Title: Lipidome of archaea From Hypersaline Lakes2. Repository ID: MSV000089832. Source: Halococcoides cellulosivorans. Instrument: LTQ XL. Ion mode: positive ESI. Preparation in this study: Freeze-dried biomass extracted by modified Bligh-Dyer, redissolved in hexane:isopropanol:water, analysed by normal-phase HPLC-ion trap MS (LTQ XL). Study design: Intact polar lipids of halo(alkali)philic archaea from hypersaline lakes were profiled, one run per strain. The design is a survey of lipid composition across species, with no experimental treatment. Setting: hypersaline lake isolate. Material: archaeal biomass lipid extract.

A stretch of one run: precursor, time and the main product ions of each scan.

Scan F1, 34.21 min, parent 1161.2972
dominant (above 50% of base peak)	1158.876
major (15-50%)	902.747 1064.763 1136.009
minor (4-15%)	406.373 585.349 978.552 1026.670 1077.242 1092.531 1126.855 1127.806 1141.915 1149.787

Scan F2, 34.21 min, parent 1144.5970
dominant (above 50% of base peak)	1064.700
minor (4-15%)	723.505 902.598 982.704
trace (below 4%)	1062.643

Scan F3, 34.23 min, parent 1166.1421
dominant (above 50% of base peak)	902.565 1065.821 1069.988 1085.948 1147.972 1149.002
major (15-50%)	903.650 907.843 1064.869 1066.845 1067.837 1070.968 1162.974 1163.984

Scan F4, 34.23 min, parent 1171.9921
dominant (above 50% of base peak)	1169.900
major (15-50%)	907.975

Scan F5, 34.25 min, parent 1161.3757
dominant (above 50% of base peak)	902.602 1064.710 1158.922
major (15-50%)	654.231 901.153 906.368 1012.073 1024.717 1123.844 1140.936 1149.917
minor (4-15%)	882.462 1132.591 1146.019

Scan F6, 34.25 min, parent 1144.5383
dominant (above 50% of base peak)	1064.774
minor (4-15%)	723.734 902.628 982.509 1064.145
trace (below 4%)	1062.809

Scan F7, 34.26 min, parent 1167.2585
dominant (above 50% of base peak)	907.851 1069.959 1086.037 1147.958 1148.915
major (15-50%)	903.567 908.897 923.974 1064.831 1065.748 1071.144 1072.050 1085.419 1087.008

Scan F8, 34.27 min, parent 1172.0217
dominant (above 50% of base peak)	1169.943
minor (4-15%)	907.883 1169.084

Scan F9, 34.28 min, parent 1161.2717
dominant (above 50% of base peak)	1158.974
major (15-50%)	1120.183 1144.879 1149.699 1158.028
minor (4-15%)	309.386 369.765 597.843 829.901 856.037 1024.995 1026.951 1123.985 1143.796

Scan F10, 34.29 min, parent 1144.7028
dominant (above 50% of base peak)	1064.731
major (15-50%)	902.518
minor (4-15%)	723.638 982.604
trace (below 4%)	1062.744 1065.609

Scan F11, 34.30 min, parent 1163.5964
dominant (above 50% of base peak)	902.579 903.620 1064.727 1065.759
minor (4-15%)	904.562 983.673 1066.710 1144.587 1162.077
trace (below 4%)	884.936 982.569 1145.595

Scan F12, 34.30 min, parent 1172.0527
dominant (above 50% of base peak)	1169.983
minor (4-15%)	907.990 909.047

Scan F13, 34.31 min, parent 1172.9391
dominant (above 50% of base peak)	1169.865 1171.085

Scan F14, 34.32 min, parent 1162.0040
dominant (above 50% of base peak)	902.580 1064.907
major (15-50%)	1064.272
minor (4-15%)	760.894 864.007 982.738 1002.938 1065.715 1066.671 1143.734 1150.251 1151.670 1158.932 1159.780

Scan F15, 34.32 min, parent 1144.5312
dominant (above 50% of base peak)	1064.706
minor (4-15%)	723.735 902.862 982.664
trace (below 4%)	902.184

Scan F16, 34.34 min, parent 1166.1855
dominant (above 50% of base peak)	907.927 1065.725 1069.952 1147.898
major (15-50%)	902.695 903.793 905.518 1064.839 1066.739 1067.829 1071.116 1086.044 1145.377 1148.903

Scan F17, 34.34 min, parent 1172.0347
dominant (above 50% of base peak)	1170.078
minor (4-15%)	907.972 908.942 1169.225

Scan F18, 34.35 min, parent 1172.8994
dominant (above 50% of base peak)	1169.996 1172.905

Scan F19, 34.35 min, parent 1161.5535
dominant (above 50% of base peak)	1158.972 1159.951
major (15-50%)	585.433 655.611 795.418 862.788 902.723 1024.703 1025.862 1064.744 1143.757 1144.965 1146.010 1150.890

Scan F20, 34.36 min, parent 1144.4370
dominant (above 50% of base peak)	1064.723
minor (4-15%)	723.764 902.472 982.541 1062.787 1064.089

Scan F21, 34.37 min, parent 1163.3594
dominant (above 50% of base peak)	902.628 1064.856 1065.760
major (15-50%)	903.677
minor (4-15%)	904.618 982.693 1064.211 1066.725 1144.458
trace (below 4%)	1145.929

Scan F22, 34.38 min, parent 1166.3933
dominant (above 50% of base peak)	902.491 903.648 907.916 1070.003 1147.985
major (15-50%)	904.753 1064.629 1066.837 1067.844 1070.992 1086.089 1144.386 1148.988 1149.974

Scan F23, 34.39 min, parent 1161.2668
dominant (above 50% of base peak)	585.347 900.552 1025.840 1026.969 1128.159 1140.774 1142.287 1158.811
major (15-50%)	511.534 788.289 1039.867 1144.897 1151.766 1154.119

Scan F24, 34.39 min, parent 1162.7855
dominant (above 50% of base peak)	902.617 1064.749
major (15-50%)	903.692 1065.795
minor (4-15%)	901.935 904.806 982.779 1144.576
trace (below 4%)	983.668 1066.641 1143.773 1145.752

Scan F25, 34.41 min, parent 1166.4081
dominant (above 50% of base peak)	903.067 1065.763 1070.091 1070.985 1147.817 1148.816
major (15-50%)	903.902 905.830 908.047 909.081 1064.578 1067.732 1085.811 1145.670

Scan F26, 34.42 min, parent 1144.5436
dominant (above 50% of base peak)	1064.773
minor (4-15%)	723.610 902.727 982.746 1062.594
trace (below 4%)	900.428 902.075

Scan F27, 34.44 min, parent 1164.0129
dominant (above 50% of base peak)	902.598 903.608 1064.650 1065.750
minor (4-15%)	904.697 1066.800 1144.563 1145.557
trace (below 4%)	982.643 983.724

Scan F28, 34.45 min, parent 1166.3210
dominant (above 50% of base peak)	902.709 908.024 1064.812 1067.854 1070.052 1071.044 1085.995 1147.912
major (15-50%)	903.744 1065.675 1066.794 1145.770 1147.227 1148.863

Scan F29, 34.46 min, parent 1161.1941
dominant (above 50% of base peak)	1157.926 1159.149
major (15-50%)	679.690 856.769 1038.676 1080.048 1113.094 1123.880 1140.288 1141.614 1143.509
minor (4-15%)	573.236 585.293 587.602

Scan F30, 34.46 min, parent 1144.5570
dominant (above 50% of base peak)	1064.870
major (15-50%)	902.758 1064.237
minor (4-15%)	723.730 982.624 1062.781
trace (below 4%)	884.926 900.673 902.128

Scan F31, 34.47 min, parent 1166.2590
dominant (above 50% of base peak)	1065.908 1067.786 1069.874 1085.921 1147.979
major (15-50%)	902.714 903.644 904.670 907.858 1064.878 1066.747 1070.954 1146.844 1148.929

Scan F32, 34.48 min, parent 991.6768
dominant (above 50% of base peak)	309.196 313.318 357.315 767.567 947.749
major (15-50%)	265.155 353.329 397.382 441.414 485.372 529.307 661.468 665.390 903.663

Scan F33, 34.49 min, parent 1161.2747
dominant (above 50% of base peak)	1105.857 1127.810 1140.947 1142.078 1158.997
major (15-50%)	370.351 585.699 655.403 795.253 900.958 980.810 1070.246 1139.454 1143.612

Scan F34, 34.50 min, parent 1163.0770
dominant (above 50% of base peak)	902.744 1064.795 1065.713
major (15-50%)	903.650 1064.142
minor (4-15%)	794.041 901.976 904.682 982.621 1066.792 1144.611
trace (below 4%)	795.150 1145.777

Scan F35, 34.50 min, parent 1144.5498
dominant (above 50% of base peak)	1064.767
major (15-50%)	902.626 1062.695
minor (4-15%)	723.688 900.593 982.743
trace (below 4%)	801.625

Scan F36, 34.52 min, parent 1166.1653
dominant (above 50% of base peak)	903.735 1064.652 1068.279 1069.937 1147.902 1148.977
major (15-50%)	902.622 904.747 908.069 1065.784 1066.755 1071.111 1086.116 1145.722

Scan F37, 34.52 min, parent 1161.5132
dominant (above 50% of base peak)	902.721 1064.650 1144.962 1145.852 1158.960
major (15-50%)	794.359 958.186 999.961 1019.615 1024.658 1062.856 1098.724 1142.030 1159.939

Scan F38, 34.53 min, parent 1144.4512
dominant (above 50% of base peak)	1064.694
minor (4-15%)	723.517 902.657 982.831 1062.644
trace (below 4%)	900.687

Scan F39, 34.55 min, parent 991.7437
dominant (above 50% of base peak)	265.227 309.230 313.360 357.352 767.626 903.642 947.759
major (15-50%)	353.290 397.223 441.339 485.376 573.545 617.480 665.586

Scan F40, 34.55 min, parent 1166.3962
dominant (above 50% of base peak)	902.570 907.874 1064.739 1067.876 1070.043 1071.195 1085.842 1147.908 1148.838
major (15-50%)	905.761 908.845 1065.630 1066.612 1068.984

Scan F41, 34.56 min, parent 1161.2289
dominant (above 50% of base peak)	815.485 900.414 1024.984 1141.647 1143.916 1158.943
major (15-50%)	439.435 679.460 889.024 1030.338 1064.660 1123.698 1143.164 1151.114

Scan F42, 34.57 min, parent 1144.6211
dominant (above 50% of base peak)	1064.677
major (15-50%)	1062.630
minor (4-15%)	723.749 900.601 902.754 982.734 1064.073
trace (below 4%)	801.716 902.088

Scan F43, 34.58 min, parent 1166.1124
dominant (above 50% of base peak)	1067.907 1069.977 1145.951 1147.897
major (15-50%)	902.712 903.840 905.919 907.921 1064.656 1065.789 1066.776 1068.929 1146.896 1148.968

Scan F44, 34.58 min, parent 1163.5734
dominant (above 50% of base peak)	902.729 1064.741 1065.714
major (15-50%)	902.127 903.729
minor (4-15%)	794.002 795.190 982.751 1063.482 1066.732 1143.721 1144.638 1145.750
trace (below 4%)	1161.892

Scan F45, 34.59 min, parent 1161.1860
dominant (above 50% of base peak)	1024.914 1148.947 1159.045
major (15-50%)	572.651 585.177 755.836 794.168 916.388 957.945 1023.706 1026.706 1144.927 1149.915 1157.813

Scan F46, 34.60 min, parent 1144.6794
dominant (above 50% of base peak)	1062.616 1064.763
major (15-50%)	900.618 982.690 1064.121
minor (4-15%)	723.553 801.379 902.227 902.834
trace (below 4%)	721.628 980.787

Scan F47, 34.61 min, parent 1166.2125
dominant (above 50% of base peak)	1067.881 1069.882 1147.919
major (15-50%)	903.615 904.768 905.888 907.926 1064.628 1065.811 1066.703 1071.022 1086.082 1145.883 1148.941

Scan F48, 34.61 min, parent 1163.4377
dominant (above 50% of base peak)	902.674 1064.802 1065.870
major (15-50%)	903.651 1064.184
minor (4-15%)	794.052 795.007 902.049 904.642 982.798 1066.922 1144.551 1145.740
trace (below 4%)	796.119

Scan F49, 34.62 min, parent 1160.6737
dominant (above 50% of base peak)	900.648 1062.707 1157.902
major (15-50%)	637.700 730.123 816.571 865.152 949.935 1093.813 1124.225 1132.184 1139.937 1141.874 1149.586

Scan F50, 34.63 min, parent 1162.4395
dominant (above 50% of base peak)	902.508 1064.757
major (15-50%)	903.592 1065.682
minor (4-15%)	794.356 795.225 1062.527 1063.556 1144.727 1145.909
trace (below 4%)	793.671 982.824 1066.836 1143.467

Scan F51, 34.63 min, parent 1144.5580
dominant (above 50% of base peak)	1062.679 1064.781
major (15-50%)	900.522 902.696 1064.093
minor (4-15%)	721.601 723.534 801.561 980.722 982.698
trace (below 4%)	901.843

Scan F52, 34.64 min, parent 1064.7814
dominant (above 50% of base peak)	721.607 723.718
major (15-50%)	443.382
minor (4-15%)	373.232 720.903 722.692 883.828
trace (below 4%)	882.889

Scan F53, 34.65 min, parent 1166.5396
dominant (above 50% of base peak)	1067.961 1070.041 1147.760
major (15-50%)	903.738 905.690 907.914 1064.667 1067.047 1069.018 1071.095 1085.891 1145.906 1148.795 1163.993

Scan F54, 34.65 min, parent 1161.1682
dominant (above 50% of base peak)	1024.680 1158.054
major (15-50%)	379.208 585.315 794.249 796.359 885.787 899.953 902.883 1025.823 1062.464 1064.407 1125.669 1159.222

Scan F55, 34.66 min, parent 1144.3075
dominant (above 50% of base peak)	1062.701 1064.762
major (15-50%)	900.500
minor (4-15%)	723.715 801.493 980.633 982.578 1063.819
trace (below 4%)	721.532 902.758 981.661

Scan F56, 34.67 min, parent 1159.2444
dominant (above 50% of base peak)	406.394 1024.758 1092.599 1131.855 1156.840
major (15-50%)	622.607 654.696 935.792 972.988 978.267 1140.086 1142.217 1150.881 1156.176

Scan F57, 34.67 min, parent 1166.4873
dominant (above 50% of base peak)	1068.058 1070.038 1147.915
major (15-50%)	903.535 905.998 907.963 1065.876 1069.021 1070.995 1085.992 1145.836 1146.926 1148.834 1163.837

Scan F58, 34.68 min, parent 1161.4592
dominant (above 50% of base peak)	794.124 1062.574 1065.015
major (15-50%)	900.457 901.884 902.745 921.779 1025.813 1063.328 1064.124 1140.600 1141.456 1146.114 1149.818

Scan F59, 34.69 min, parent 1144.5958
dominant (above 50% of base peak)	1062.701 1064.669
major (15-50%)	900.659
minor (4-15%)	721.620 723.769 801.602 902.740 980.753 982.756 1063.889
trace (below 4%)	901.616

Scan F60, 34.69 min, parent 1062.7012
dominant (above 50% of base peak)	721.625
major (15-50%)	443.297 883.500
minor (4-15%)	373.260
trace (below 4%)	722.682

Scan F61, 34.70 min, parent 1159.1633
dominant (above 50% of base peak)	653.676 1060.719 1140.068 1156.031 1156.857
major (15-50%)	654.448 794.019 795.151 798.663 799.584 898.448 1024.704 1139.323 1141.304

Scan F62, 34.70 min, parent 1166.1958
dominant (above 50% of base peak)	1067.920
major (15-50%)	902.634 903.677 904.905 905.804 907.927 1064.660 1065.738 1066.667 1068.919 1070.025 1145.884 1146.962 1147.948

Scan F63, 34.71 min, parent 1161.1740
dominant (above 50% of base peak)	794.358 900.574 1062.744 1063.739
major (15-50%)	865.462 901.729 902.655 903.736 1024.622 1064.795 1142.632 1143.822 1149.472 1158.185

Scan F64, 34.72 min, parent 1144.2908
dominant (above 50% of base peak)	1062.695
major (15-50%)	900.583 1063.705 1064.715
minor (4-15%)	721.658 801.464 901.687 980.646 982.620
trace (below 4%)	723.479 981.675

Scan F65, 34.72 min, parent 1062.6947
dominant (above 50% of base peak)	721.757
major (15-50%)	721.076 883.738
minor (4-15%)	373.254 443.512 722.741
trace (below 4%)	267.333 444.791 884.696

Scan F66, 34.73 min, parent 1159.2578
dominant (above 50% of base peak)	653.889 794.292 864.219 1060.630 1135.354 1156.453 1157.174
major (15-50%)	622.504 900.609 1024.600 1121.731 1139.268 1142.640 1144.006

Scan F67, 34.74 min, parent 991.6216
dominant (above 50% of base peak)	265.223 309.237 353.328 357.265 441.392 485.355 573.396 767.527 947.607
major (15-50%)	221.245 397.341 529.260 815.857 903.722

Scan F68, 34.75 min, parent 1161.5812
dominant (above 50% of base peak)	793.789 900.500 901.593 902.625 1062.638 1063.806 1064.874
major (15-50%)	794.457 1024.688 1065.880 1092.593 1142.780 1143.824 1159.941

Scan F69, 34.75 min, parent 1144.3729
dominant (above 50% of base peak)	1062.665
major (15-50%)	900.582 1063.762 1064.755
minor (4-15%)	721.668 801.667 980.646
trace (below 4%)	901.680 981.763 982.932

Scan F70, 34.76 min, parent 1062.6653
dominant (above 50% of base peak)	721.618
minor (4-15%)	373.401 443.458 720.990 722.622 883.148 883.862
trace (below 4%)	372.775

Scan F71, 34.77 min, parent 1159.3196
dominant (above 50% of base peak)	864.150 1140.995 1147.940 1156.876
major (15-50%)	653.484 654.640 794.657 885.621 946.930 1024.790 1061.029 1100.735 1141.967 1143.014

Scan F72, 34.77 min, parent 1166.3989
dominant (above 50% of base peak)	1067.984
major (15-50%)	903.839 906.005 1064.705 1065.730 1066.888 1068.971 1069.966 1085.996 1145.780 1146.866 1147.908 1163.823
minor (4-15%)	905.004

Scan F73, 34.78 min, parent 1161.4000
dominant (above 50% of base peak)	1062.729
major (15-50%)	794.153 864.200 900.556 901.695 1063.894 1064.824
minor (4-15%)	793.530 795.078 902.629 1024.514 1141.747 1142.620 1143.794

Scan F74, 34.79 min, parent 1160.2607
dominant (above 50% of base peak)	794.386 900.426 1062.428
major (15-50%)	654.849 864.284 902.570 1024.628 1061.064 1063.052 1064.793 1140.928 1142.838 1143.762
minor (4-15%)	1025.824

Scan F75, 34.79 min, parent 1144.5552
dominant (above 50% of base peak)	1062.615
major (15-50%)	900.644 1063.724 1064.778
minor (4-15%)	721.692 801.537 901.678 980.675
trace (below 4%)	722.772 899.961 981.626 982.763

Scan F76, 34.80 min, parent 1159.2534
dominant (above 50% of base peak)	793.675 794.408 863.570 864.613 898.659 1024.582 1087.598 1156.617
major (15-50%)	622.459 1062.420 1091.816 1131.126 1142.065 1149.162

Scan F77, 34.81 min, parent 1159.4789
dominant (above 50% of base peak)	794.338 864.031 898.591 1024.447 1062.496 1156.957 1157.856
major (15-50%)	900.953 1060.921 1092.107 1122.033 1138.926 1142.839 1147.745

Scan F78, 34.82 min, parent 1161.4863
dominant (above 50% of base peak)	794.170 900.434 1062.655 1063.724
major (15-50%)	795.330 864.006 901.688 902.605 1024.819 1064.769 1142.600
minor (4-15%)	1066.043 1143.656 1144.873

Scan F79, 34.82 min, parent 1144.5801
dominant (above 50% of base peak)	1062.693
major (15-50%)	900.591 1063.764 1064.840
minor (4-15%)	801.641 901.613 980.694
trace (below 4%)	721.664 981.724 982.745

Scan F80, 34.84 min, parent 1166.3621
dominant (above 50% of base peak)	1068.045
major (15-50%)	903.892 905.944 1065.823 1066.985 1069.037 1070.001 1145.943 1146.843 1147.760
minor (4-15%)	904.833 1064.245 1083.929 1164.108

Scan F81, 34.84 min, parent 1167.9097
dominant (above 50% of base peak)	1165.822 1167.920

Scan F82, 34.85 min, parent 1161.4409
dominant (above 50% of base peak)	794.078 1062.626 1063.706
major (15-50%)	795.355 863.720 900.567 901.672 902.689 1024.625 1064.742 1142.748
minor (4-15%)	623.390 794.754 1143.822

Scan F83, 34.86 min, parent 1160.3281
dominant (above 50% of base peak)	794.030 900.706 1062.757
major (15-50%)	864.046 1024.689 1064.612 1092.219
minor (4-15%)	865.144 902.587 1061.890 1142.001 1142.897 1143.680 1158.137

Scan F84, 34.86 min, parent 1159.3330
dominant (above 50% of base peak)	793.955 864.102
major (15-50%)	552.036 653.594 865.274 1024.708 1060.605 1062.334 1092.061 1128.109 1141.869 1143.261 1147.882 1156.649

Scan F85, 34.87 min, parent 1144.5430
dominant (above 50% of base peak)	1062.679
major (15-50%)	900.657 1063.692
minor (4-15%)	721.624 801.460 901.656 980.654 1064.800
trace (below 4%)	802.584 981.731

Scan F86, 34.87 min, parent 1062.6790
dominant (above 50% of base peak)	721.559
major (15-50%)	883.654
minor (4-15%)	373.288 443.328 722.611
trace (below 4%)	444.424 720.118

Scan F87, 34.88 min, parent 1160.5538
dominant (above 50% of base peak)	900.573 1062.606
major (15-50%)	794.248 864.131 902.503
minor (4-15%)	793.617 899.777 901.787 1063.692 1064.785 1093.612 1141.977 1142.911 1157.816

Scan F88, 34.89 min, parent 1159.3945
dominant (above 50% of base peak)	794.184 864.168 1091.737
major (15-50%)	879.658 899.448 900.522 1024.667 1060.730 1062.718 1063.488 1092.803 1140.722 1143.773 1157.058

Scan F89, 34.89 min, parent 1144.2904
dominant (above 50% of base peak)	1062.668
major (15-50%)	900.731 1063.686
minor (4-15%)	721.549 801.592 900.118 901.692 980.692 1061.997 1064.810
trace (below 4%)	883.319 981.745

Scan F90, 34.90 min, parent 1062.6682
dominant (above 50% of base peak)	721.652
major (15-50%)	721.039 883.759
minor (4-15%)	373.287 443.435 722.482
trace (below 4%)	444.394 883.114

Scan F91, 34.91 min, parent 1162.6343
dominant (above 50% of base peak)	902.540 1063.811 1064.731
major (15-50%)	794.193 795.261 864.179 900.730 901.741 1062.667 1065.831 1142.456 1143.391
minor (4-15%)	903.625 1068.033
